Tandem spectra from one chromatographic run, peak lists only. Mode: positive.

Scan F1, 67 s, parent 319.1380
MZ,Relative intensity
129.1019,60
163.0275,85
200.9734,56
218.9833,149
231.0201,151
244.9085,73
247.0514,55
254.9684,152
255.0562,72
262.9176,159
263.9192,61
272.9023,853
273.0663,1000
273.9027,304
274.0681,271
290.9130,489
291.0784,289
291.9145,237
296.0153,141
297.0120,80
301.0731,56
319.1403,73

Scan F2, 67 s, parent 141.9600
MZ,Relative intensity
82.0142,1000
83.0147,236
84.0117,140
100.0245,858
101.0088,46
101.0252,198
102.0220,128
113.9636,153
118.0349,108
119.0187,53

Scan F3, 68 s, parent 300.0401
MZ,Relative intensity
172.9776,64
190.9882,225
213.0087,69
218.9827,44
231.0194,1000
232.0210,232
234.9204,66
249.0300,558
250.0312,107

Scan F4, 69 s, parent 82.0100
MZ,Relative intensity
58.9985,93
62.0244,43
71.0296,1000
80.0348,258

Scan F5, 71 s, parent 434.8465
MZ,Relative intensity
50.0161,60
122.9243,854
148.8168,82
149.0110,109
162.0425,74
236.0786,1000
250.7611,84
265.7336,79

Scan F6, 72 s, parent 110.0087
MZ,Relative intensity
56.9654,1000
79.0183,305
83.0610,934
84.0810,259
93.0451,319

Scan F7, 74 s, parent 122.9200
MZ,Relative intensity
68.9827,496
79.0183,61
82.0141,73
86.9930,1000
87.9937,62
100.0245,64
105.0033,474

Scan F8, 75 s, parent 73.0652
MZ,Relative intensity
51.5056,96
51.5789,96
55.0549,134
56.9655,1000

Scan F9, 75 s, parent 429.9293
MZ,Relative intensity
122.9244,279
124.9226,115
148.8136,61
199.1892,55
202.8456,57
231.9874,116
262.0070,1000
263.0093,125
263.1829,57
421.4821,71

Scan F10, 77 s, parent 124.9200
MZ,Relative intensity
70.9803,235
78.9975,59
84.9599,131
87.9938,285
88.9906,1000
97.0079,60
102.0218,45
106.0041,220
107.0009,802

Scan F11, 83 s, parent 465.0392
MZ,Relative intensity
104.1070,440
122.9245,1000
236.9924,76
296.0653,186
381.0776,50

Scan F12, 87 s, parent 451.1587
MZ,Relative intensity
104.1071,148
136.0614,428
184.0633,1000
268.1032,135

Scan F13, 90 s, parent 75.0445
MZ,Relative intensity
56.9655,70
57.0342,1000
58.0658,152
75.0446,200

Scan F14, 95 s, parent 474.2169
MZ,Relative intensity
86.0968,1000
87.1000,42
130.0861,149
131.0895,66
132.1017,814
133.1051,40

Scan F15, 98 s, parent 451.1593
MZ,Relative intensity
104.1071,156
136.0615,337
184.0634,1000
268.1033,126

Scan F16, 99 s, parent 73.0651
MZ,Relative intensity
51.9921,104
55.0549,307
56.0501,282
56.0581,129
56.9557,130
61.2553,115
64.5087,119
73.0653,1000

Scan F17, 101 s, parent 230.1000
MZ,Relative intensity
60.0815,343
116.0705,49
127.0323,985
184.0635,119
186.1056,1000
187.1087,51

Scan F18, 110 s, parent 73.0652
MZ,Relative intensity
51.5244,125
51.8222,180
53.6195,145
53.6960,136
54.3806,137
55.0547,173
62.5620,151
62.6892,153
73.0652,1000

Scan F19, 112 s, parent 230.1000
MZ,Relative intensity
60.0815,334
116.0706,40
127.0323,1000
151.0387,68
184.0635,135
186.1056,979
187.1085,46

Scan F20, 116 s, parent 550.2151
MZ,Relative intensity
73.0473,178
85.0289,93
91.0577,81
149.0445,606
167.0549,271
221.0839,941
222.0855,93
225.0424,633
226.0430,44
227.0215,302
229.0021,44
239.0943,1000
240.0945,72
281.0496,199
295.1027,77
299.0605,438
300.0619,86

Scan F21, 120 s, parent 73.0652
MZ,Relative intensity
55.0548,534
56.0502,86
61.7794,63
62.8110,64
71.3196,64
73.0653,1000

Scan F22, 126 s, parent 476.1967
MZ,Relative intensity
60.0451,42
73.0473,337
88.0398,75
91.0575,67
134.0449,168
148.8158,43
149.0444,899
167.0551,481
221.0840,793
222.0851,58
225.0425,1000
226.0438,156
227.0225,356
239.0943,819
240.0957,66
248.7292,42
281.0513,274
295.1035,211
299.0607,503
300.0606,79
313.1153,62
455.7404,51

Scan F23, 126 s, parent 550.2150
MZ,Relative intensity
73.0474,241
85.0286,46
91.0579,77
149.0445,593
167.0553,311
221.0835,930
222.0847,72
225.0424,733
227.0212,275
229.0008,62
239.0942,1000
240.0956,78
281.0515,141
299.0604,439
300.0643,70

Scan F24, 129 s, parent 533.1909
MZ,Relative intensity
73.0472,314
91.0575,85
98.9843,57
121.0386,41
149.0444,615
167.0545,333
173.0204,68
221.0839,933
222.0850,67
225.0428,744
227.0211,280
239.0942,1000
240.0957,72
281.0497,182
299.0612,407
336.9821,47
342.7832,42
405.9214,47
412.3781,44

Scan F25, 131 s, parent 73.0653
MZ,Relative intensity
53.5701,70
55.0549,400
56.0503,139
57.8067,72
63.8805,82
66.0769,90
73.0653,1000

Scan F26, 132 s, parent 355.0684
MZ,Relative intensity
72.9198,66
73.0472,1000
91.0578,428
98.9843,991
102.0568,43
104.1071,56
161.0959,103
173.0209,371
184.0633,65
238.8678,55
249.1842,115
254.9360,50
258.2686,48
268.9774,359
285.0089,762
286.0088,85
355.0677,89

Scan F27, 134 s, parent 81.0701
MZ,Relative intensity
53.0392,85
58.9268,43
79.0546,698
81.0703,1000

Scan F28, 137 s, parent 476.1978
MZ,Relative intensity
73.0473,319
91.0575,87
98.9844,78
149.0445,912
167.0548,484
173.0207,57
209.0116,43
221.0842,809
222.0844,44
225.0420,1000
226.0443,53
227.0221,413
239.0942,927
240.0944,52
281.0509,271
295.1023,132
299.0610,734
300.0619,55
414.5062,40
462.8751,42

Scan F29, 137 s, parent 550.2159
MZ,Relative intensity
73.0472,208
98.9844,93
149.0444,585
167.0552,223
221.0837,980
222.0850,53
225.0423,705
227.0214,242
229.0026,49
239.0941,1000
240.0969,114
281.0497,185
285.0109,43
295.1013,41
299.0606,435

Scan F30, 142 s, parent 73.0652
MZ,Relative intensity
50.6396,105
53.4177,78
54.2316,89
55.0549,426
55.4127,77
56.0501,144
61.1697,72
69.0883,78
70.8504,79
73.0653,1000

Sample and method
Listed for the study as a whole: Bacteria, Fungi
Acquired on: Q Exactive Plus
Preparation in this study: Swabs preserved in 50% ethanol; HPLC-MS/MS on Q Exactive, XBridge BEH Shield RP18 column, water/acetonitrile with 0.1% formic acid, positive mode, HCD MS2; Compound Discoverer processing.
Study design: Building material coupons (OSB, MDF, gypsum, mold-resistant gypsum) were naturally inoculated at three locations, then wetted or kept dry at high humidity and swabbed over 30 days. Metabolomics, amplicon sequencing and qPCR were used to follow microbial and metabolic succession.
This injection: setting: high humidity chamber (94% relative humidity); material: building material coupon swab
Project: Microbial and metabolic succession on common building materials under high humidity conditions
